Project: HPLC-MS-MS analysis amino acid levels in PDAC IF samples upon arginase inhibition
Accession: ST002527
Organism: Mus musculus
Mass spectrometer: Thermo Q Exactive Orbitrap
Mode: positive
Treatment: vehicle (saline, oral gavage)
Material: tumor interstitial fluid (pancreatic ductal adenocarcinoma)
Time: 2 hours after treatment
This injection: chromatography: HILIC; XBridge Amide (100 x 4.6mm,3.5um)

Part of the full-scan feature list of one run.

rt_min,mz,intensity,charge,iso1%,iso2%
7.93,332.0052,4.7e4,-,-,-
7.93,280.0961,4.7e4,-,-,-
7.95,133.0607,2.3e5,-,-,-
7.95,165.9730,2.2e5,-,-,-
7.95,147.1172,1.4e5,-,-,-
7.95,288.9831,1.0e5,-,-,-
7.95,398.0188,7.0e4,-,-,-
7.95,149.0033,5.8e4,-,-,-
7.95,248.0172,4.6e4,-,-,-
7.98,126.0734,5.4e5,-,-,-
7.98,122.0789,5.1e5,-,-,-
7.98,165.9762,4.9e5,-,-,-
7.98,189.0299,4.7e5,-,-,-
7.98,149.9994,3.7e5,-,-,-
7.98,126.0067,3.5e5,-,-,-
7.98,104.0956,2.4e5,-,-,-
7.98,116.0554,2.0e5,-,-,-
7.98,80.9635,1.3e5,-,-,-
7.98,84.0807,1.3e5,-,-,-
7.98,183.0431,7.8e4,-,-,-
7.98,230.1858,7.7e4,-,-,-
7.98,163.1326,7.3e4,-,-,-
8.00,261.1439,4.9e5,1,18,-
8.00,388.0808,4.0e5,-,-,-
8.00,497.1272,3.7e5,-,-,-
8.00,394.0942,2.3e5,-,-,-
8.00,288.9920,1.6e5,-,-,-
8.00,74.0721,1.3e5,-,-,-
8.00,187.9570,1.0e5,-,-,-
8.00,164.9771,8.4e4,-,-,-
8.00,139.0174,6.8e4,-,-,-
8.00,76.0941,4.1e4,-,-,-
8.02,160.0342,5.5e5,-,-,-
8.02,157.0969,3.6e5,-,-,-
8.02,255.0649,3.4e5,1,16,-
8.02,163.1106,2.7e5,-,-,-
8.02,435.9884,2.7e5,-,-,-
8.02,191.9819,2.3e5,-,-,-
8.02,404.0557,2.2e5,-,-,-
8.02,120.0805,1.8e5,-,-,-
8.02,237.1472,1.7e5,-,-,-
8.02,214.0383,1.6e5,-,-,-
8.02,231.1334,1.5e5,-,-,-
8.02,140.1077,1.2e5,-,-,-
8.02,326.9475,1.0e5,-,-,-
8.02,274.0593,8.6e4,-,-,-
8.02,223.0579,6.0e4,-,-,-
8.02,108.0680,4.2e4,-,-,-
8.02,265.0808,4.1e4,-,-,-
8.05,176.0080,6.7e5,-,-,-
8.05,182.0220,3.2e5,-,-,-
8.05,166.0480,2.4e5,-,-,-
8.05,261.0785,1.5e5,-,-,-
8.05,197.9957,1.2e5,-,-,-
8.05,195.5821,1.2e5,-,-,-
8.05,142.0860,1.1e5,-,-,-
8.05,348.9290,8.7e4,-,-,-
8.05,109.0758,8.4e4,-,-,-
8.05,143.1176,8.3e4,-,-,-
8.05,220.0520,8.2e4,-,-,-
8.05,112.0503,5.3e4,-,-,-
8.05,129.0655,5.3e4,-,-,-
8.05,281.0542,4.8e4,-,-,-
8.07,116.0240,3.4e5,-,-,-
8.07,122.0340,2.2e5,-,-,-
8.07,127.0500,2.0e5,-,-,-
8.07,269.0393,1.5e5,-,-,-
8.10,104.1123,4.2e5,-,-,-
8.10,355.1094,2.4e5,-,-,-
8.10,297.1438,1.9e5,-,-,-
8.10,116.0859,1.6e5,-,-,-
8.10,377.0913,1.4e5,-,-,-
8.10,285.0129,9.7e4,-,-,-
8.10,375.0972,9.2e4,-,-,-
8.10,274.0917,5.6e4,-,-,-
8.10,82.0262,5.2e4,-,-,-
8.10,151.0862,4.7e4,-,-,-
8.10,170.1172,4.2e4,-,-,-
8.12,205.0678,5.1e5,-,-,-
8.12,204.1338,4.5e5,1,10,-
8.12,211.2728,3.8e5,-,-,-
8.12,497.1391,2.1e5,-,-,-
8.12,127.0322,1.8e5,-,-,-
8.12,104.1470,1.2e5,-,-,-
8.12,221.0417,8.8e4,-,-,-
8.12,275.1595,8.2e4,-,-,-
8.12,210.2666,7.2e4,-,-,-
8.12,415.0472,6.7e4,-,-,-
8.12,178.0404,6.6e4,-,-,-
8.12,283.0616,5.8e4,-,-,-
8.12,301.0287,5.7e4,-,-,-
8.12,112.0886,5.4e4,-,-,-
8.12,126.0911,5.2e4,-,-,-
8.12,272.0452,5.0e4,-,-,-
8.12,124.0585,5.0e4,-,-,-
8.12,359.1234,4.4e4,-,-,-
8.15,186.1056,6.2e5,-,-,-
8.15,129.1384,5.6e5,-,-,-
8.15,219.0261,4.9e5,1,9,-
8.15,245.2332,3.8e5,-,-,-
8.15,147.1683,3.4e5,-,-,-
8.15,289.1435,3.4e5,-,-,-
8.15,279.0381,3.3e5,-,-,-
8.15,215.2226,2.1e5,-,-,-
8.15,481.1647,2.1e5,-,-,-
8.15,231.0931,1.6e5,-,-,-
8.15,224.0615,1.3e5,-,-,-
8.15,140.0679,1.3e5,-,-,-
8.15,262.0809,1.2e5,-,-,-
8.15,279.0471,1.1e5,-,-,-
8.15,263.0611,9.2e4,-,-,-
8.15,196.0964,9.2e4,-,-,-
8.15,112.1120,9.2e4,-,-,-
8.15,318.1898,8.7e4,-,-,-
8.15,207.0986,7.7e4,-,-,-
8.15,141.0478,5.9e4,-,-,-
8.15,208.0875,5.5e4,-,-,-
8.15,309.0682,4.2e4,-,-,-
8.15,67.0117,3.8e4,-,-,-
8.17,206.0478,2.8e5,-,-,-
8.17,277.0888,2.0e5,-,-,-
8.17,224.1251,2.0e5,-,-,-
8.17,459.1831,1.9e5,-,-,-
8.17,288.1483,1.8e5,-,-,-
8.17,259.0921,1.8e5,-,-,-
8.17,320.0646,1.5e5,-,-,-
8.17,104.1198,1.3e5,-,-,-
8.17,246.1070,1.3e5,-,-,-
8.17,263.0738,1.2e5,-,-,-
8.17,339.0587,1.1e5,-,-,-
8.17,245.1062,1.1e5,-,-,-
8.17,278.0800,1.1e5,-,-,-
8.17,244.0787,9.0e4,-,-,-
8.17,448.1048,7.7e4,-,-,-
8.17,279.1004,7.1e4,-,-,-
8.17,267.0882,6.0e4,-,-,-
8.17,147.1620,6.0e4,-,-,-
8.17,132.1067,5.4e4,-,-,-
8.17,107.0742,5.3e4,-,-,-
8.17,60.0639,4.6e4,-,-,-
8.17,326.0094,4.5e4,-,-,-
8.17,123.0912,4.3e4,-,-,-
8.17,433.3297,3.5e4,-,-,-
8.17,61.0479,3.3e4,-,-,-
8.19,211.1049,4.1e5,-,-,-
8.19,60.0558,1.5e5,-,-,-
8.19,150.0769,6.0e4,-,-,-
8.19,210.1316,4.5e4,-,-,-
8.19,248.9756,3.9e4,-,-,-
8.19,146.1174,3.4e4,-,-,-
8.22,189.1230,7.4e5,1,9,-
8.22,203.0522,6.3e5,-,-,-
8.22,194.1172,5.8e5,-,-,-
8.22,96.9217,5.8e5,-,-,-
8.22,227.0788,5.5e5,1,8,-
8.22,198.0968,3.2e5,-,-,-
8.22,293.0627,2.7e5,-,-,-
8.22,252.1437,2.0e5,-,-,-
8.22,227.1133,1.8e5,-,-,-
8.22,98.9187,1.6e5,-,-,-
8.22,215.1387,1.2e5,-,-,-
8.22,290.0329,8.1e4,-,-,-
8.22,264.9495,7.5e4,-,-,-
8.22,286.9314,7.5e4,-,-,-
8.22,228.9731,6.9e4,-,-,-
8.22,154.2151,4.8e4,-,-,-
8.22,306.0068,4.7e4,-,-,-
8.22,150.0920,4.7e4,-,-,-
8.24,112.8955,4.8e5,-,-,-
8.24,180.0862,3.9e5,-,-,-
8.24,80.9478,3.3e5,-,-,-
8.24,247.1394,7.2e4,-,-,-
8.24,302.9051,6.5e4,-,-,-
8.24,160.1076,6.0e4,-,-,-
8.24,128.1068,5.9e4,-,-,-
8.24,169.0666,4.8e4,-,-,-
8.24,163.0710,4.3e4,-,-,-
8.24,165.1132,4.1e4,-,-,-
8.24,225.0342,4.0e4,-,-,-
8.24,91.1131,3.0e4,-,-,-
8.24,138.0911,3.0e4,-,-,-
8.26,160.0966,4.3e5,-,-,-
8.26,203.1386,2.9e5,-,-,-
8.26,143.0813,2.4e5,-,-,-
8.26,106.0861,1.9e5,-,-,-
8.26,102.0913,1.3e5,-,-,-
8.26,346.3307,1.1e5,-,-,-
8.26,180.0897,1.1e5,-,-,-
8.26,198.0522,8.1e4,-,-,-
8.26,262.1282,5.9e4,-,-,-
8.26,145.0493,4.7e4,-,-,-
8.26,181.0366,3.7e4,-,-,-
8.26,96.0555,3.5e4,-,-,-
8.26,304.0608,3.1e4,-,-,-
8.29,131.1177,7.1e5,-,-,-
8.29,120.1017,4.9e5,1,7,-
8.29,164.1278,3.0e5,-,-,-
8.29,158.1649,2.2e5,-,-,-
8.29,161.0918,2.1e5,-,-,-
8.29,190.1182,8.6e4,-,-,-
8.29,180.9781,7.3e4,-,-,-
8.29,130.1418,4.5e4,-,-,-
8.29,212.1225,4.4e4,-,-,-
8.29,125.1070,4.3e4,-,-,-
8.29,256.9821,3.9e4,-,-,-
8.29,402.0967,3.9e4,-,-,-
8.31,94.9295,1.5e5,-,-,-
8.31,160.9012,1.2e5,-,-,-
8.31,217.1179,8.3e4,-,-,-
8.31,288.0740,5.3e4,-,-,-
8.31,192.1016,3.3e4,-,-,-
8.31,128.9533,3.1e4,-,-,-
8.34,95.0603,4.0e5,-,-,-
8.34,213.0631,2.6e5,-,-,-
8.34,202.9689,2.3e5,-,-,-
8.34,247.1284,2.2e5,-,-,-
8.34,146.0186,2.1e5,-,-,-
8.34,218.9426,1.9e5,-,-,-
8.34,138.9381,1.8e5,-,-,-
8.34,186.9949,1.7e5,-,-,-
8.34,78.9555,1.6e5,-,-,-
8.34,237.9785,1.5e5,-,-,-
8.34,134.1172,1.5e5,-,-,-
8.34,187.1073,1.3e5,-,-,-
8.34,114.8925,1.3e5,-,-,-
8.34,135.0026,1.0e5,-,-,-
8.34,278.9549,9.7e4,-,-,-
8.34,311.1231,9.1e4,-,-,-
8.34,166.9502,6.9e4,-,-,-
8.34,148.0426,6.2e4,-,-,-
8.34,133.0987,4.5e4,-,-,-
8.34,184.1804,4.3e4,-,-,-
8.34,94.0649,3.6e4,-,-,-
8.36,310.1125,4.9e5,-,-,-
8.36,267.1336,2.3e5,-,-,-
8.36,245.1856,1.8e5,-,-,-
8.36,197.0892,1.8e5,-,-,-
8.36,150.9765,1.3e5,-,-,-
8.36,348.0684,1.2e5,-,-,-
8.36,191.1388,1.1e5,-,-,-
8.36,332.0941,1.0e5,-,-,-
8.36,284.9403,9.7e4,-,-,-
8.36,170.1286,9.4e4,-,-,-
8.36,196.9521,9.4e4,-,-,-
8.36,241.0293,9.3e4,-,-,-
8.36,144.9272,8.8e4,-,-,-
8.36,122.9641,7.7e4,-,-,-
8.36,213.0153,7.0e4,-,-,-
8.36,246.2364,6.1e4,-,-,-
8.36,219.1333,5.9e4,-,-,-
8.36,217.1042,5.2e4,-,-,-
8.36,280.0961,4.7e4,-,-,-
8.36,111.0551,3.1e4,-,-,-
8.38,162.0766,7.3e5,1,17,-
8.38,162.0996,4.4e5,-,-,-
8.38,178.9710,3.0e5,-,-,-
8.38,162.9970,2.4e5,-,-,-
8.38,268.9666,1.9e5,-,-,-
8.38,194.9450,1.7e5,-,-,-
8.38,257.0028,1.7e5,-,-,-
8.38,195.1224,1.4e5,-,-,-
8.38,252.9927,1.1e5,-,-,-
8.38,92.0162,8.4e4,-,-,-
8.38,80.9930,3.9e4,-,-,-
8.41,162.1898,4.6e5,-,-,-
8.41,220.1650,2.3e5,-,-,-
8.41,75.0570,1.3e5,-,-,-
8.41,259.0583,1.1e5,-,-,-
8.41,112.0227,9.4e4,-,-,-
8.41,127.0864,9.3e4,-,-,-
8.41,140.9946,5.5e4,-,-,-
8.43,134.0185,7.9e5,-,-,-
8.43,149.9926,7.1e5,-,-,-
8.43,165.9659,3.5e5,-,-,-
8.43,114.0912,1.6e5,-,-,-
8.43,138.0257,1.4e5,-,-,-
8.43,153.9999,1.4e5,-,-,-
8.43,60.0805,9.2e4,-,-,-
8.43,114.0548,9.2e4,-,-,-
8.43,160.1159,8.7e4,-,-,-
8.45,176.0405,4.3e5,-,-,-
8.45,367.1489,3.7e5,1,20,-
8.45,265.2116,2.8e5,-,-,-
8.45,207.9879,1.8e5,-,-,-
8.45,125.0209,5.7e4,-,-,-
8.45,111.0301,5.4e4,-,-,-
8.48,91.0518,2.9e5,-,-,-
8.48,135.0883,2.4e5,-,-,-
8.48,161.1549,1.8e5,-,-,-
8.48,131.3726,1.2e5,-,-,-
8.48,135.0841,8.5e4,-,-,-
8.48,117.1019,3.4e4,-,-,-
8.50,192.0143,5.6e5,-,-,-
8.50,162.1347,5.0e5,-,-,-
8.50,90.0523,4.9e5,-,-,-
8.50,132.0929,4.6e5,-,-,-
8.50,132.0862,4.2e5,-,-,-
8.50,90.0575,3.9e5,-,-,-
8.50,132.0581,3.2e5,-,-,-
8.50,90.0861,1.3e5,-,-,-
8.50,163.0767,1.1e5,-,-,-
8.50,90.0642,9.9e4,-,-,-
8.50,90.0229,9.7e4,-,-,-
8.50,87.0996,4.5e4,-,-,-
8.53,285.1274,7.2e5,-,-,-
8.53,293.1811,6.4e5,-,-,-
8.53,152.0218,3.3e5,-,-,-
8.53,298.1752,3.2e5,-,-,-
8.53,92.0590,2.1e5,-,-,-
8.53,90.0588,2.1e5,-,-,-
8.53,416.1963,1.9e5,-,-,-
8.53,93.0586,1.7e5,-,-,-
8.53,432.1707,1.6e5,-,-,-
8.53,301.1014,1.0e5,-,-,-
8.53,315.1633,1.0e5,-,-,-
8.53,359.0595,9.9e4,-,-,-
8.53,227.9909,9.9e4,-,-,-
8.53,103.0389,7.4e4,-,-,-
8.53,93.0648,7.2e4,-,-,-
8.53,105.0656,7.1e4,-,-,-
8.55,180.0031,5.4e5,-,-,-
8.55,164.0288,4.3e5,-,-,-
8.55,264.1425,2.5e5,-,-,-
8.55,169.0396,2.1e5,-,-,-
8.55,255.0643,2.1e5,-,-,-
8.55,230.0442,1.7e5,-,-,-
8.55,231.1699,1.5e5,-,-,-
8.55,271.0707,1.4e5,-,-,-
8.55,171.0291,1.4e5,-,-,-
8.55,155.0554,1.2e5,-,-,-
8.55,87.0785,1.1e5,-,-,-
8.55,132.7856,1.0e5,-,-,-
8.55,295.0981,9.1e4,-,-,-
8.55,376.3407,5.7e4,-,-,-
8.57,185.0133,2.1e5,-,-,-
8.57,290.1339,1.4e5,-,-,-
8.57,75.0569,1.3e5,-,-,-
8.57,217.1291,1.1e5,-,-,-
8.57,151.0963,1.0e5,-,-,-
8.57,172.0966,9.9e4,-,-,-
8.57,218.0331,9.9e4,-,-,-
8.57,72.0551,9.5e4,-,-,-
8.57,155.0685,9.2e4,-,-,-
8.57,228.2317,7.1e4,-,-,-
8.60,411.1607,6.6e5,1,10,-
8.60,132.1341,2.0e5,-,-,-
8.60,124.0788,1.9e5,-,-,-
8.60,195.9767,1.5e5,-,-,-
8.60,206.0773,9.0e4,-,-,-
8.60,200.9877,7.9e4,-,-,-
8.62,78.0670,7.2e5,-,-,-
8.62,124.0724,6.0e5,-,-,-
8.62,329.1925,5.0e5,-,-,-
8.62,427.1343,2.8e5,-,-,-
8.62,356.0769,2.5e5,-,-,-
8.62,208.0611,1.8e5,-,-,-
8.62,121.0623,1.3e5,-,-,-
8.62,378.0681,1.2e5,-,-,-
8.62,249.1304,1.1e5,-,-,-
8.62,419.3144,1.1e5,-,-,-
8.62,362.0942,1.1e5,-,-,-
8.62,277.1609,9.3e4,-,-,-
8.62,132.0433,8.8e4,-,-,-
8.62,166.1020,8.7e4,-,-,-
8.62,354.0233,8.3e4,-,-,-
8.62,116.1067,7.5e4,-,-,-
8.62,94.0524,7.4e4,-,-,-
8.64,419.2147,3.3e5,-,-,-
8.64,256.1768,3.2e5,-,-,-
8.64,258.2609,2.6e5,-,-,-
8.64,284.1059,1.9e5,-,-,-
8.64,188.0348,1.6e5,-,-,-
8.64,174.0625,1.6e5,-,-,-
8.64,313.1076,1.3e5,-,-,-
8.64,189.5584,1.2e5,-,-,-
8.64,394.1727,1.2e5,-,-,-
8.64,205.1180,9.7e4,-,-,-
8.64,169.0452,9.3e4,-,-,-
8.64,276.1433,7.0e4,-,-,-
8.64,168.1027,6.6e4,-,-,-
8.64,239.1485,5.7e4,-,-,-
8.67,176.1390,3.7e5,-,-,-
8.67,249.1553,2.8e5,-,-,-
8.67,277.0827,2.7e5,-,-,-
8.67,154.1335,2.3e5,-,-,-
8.67,217.1542,1.9e5,-,-,-
8.67,171.0633,1.6e5,-,-,-
8.67,221.0181,1.5e5,-,-,-
8.67,140.0428,1.3e5,-,-,-
8.67,167.0480,1.0e5,-,-,-
8.67,156.0167,9.8e4,-,-,-
8.67,71.0720,8.8e4,-,-,-
8.67,61.0479,4.4e4,-,-,-
8.69,326.1072,6.8e5,-,-,-
8.69,375.1630,6.1e5,1,15,-
8.69,64.5264,4.8e5,-,-,-
8.69,403.1940,2.6e5,-,-,-
8.69,125.0710,2.4e5,-,-,-
8.69,252.1435,2.3e5,-,-,-
8.69,470.2247,2.3e5,-,-,-
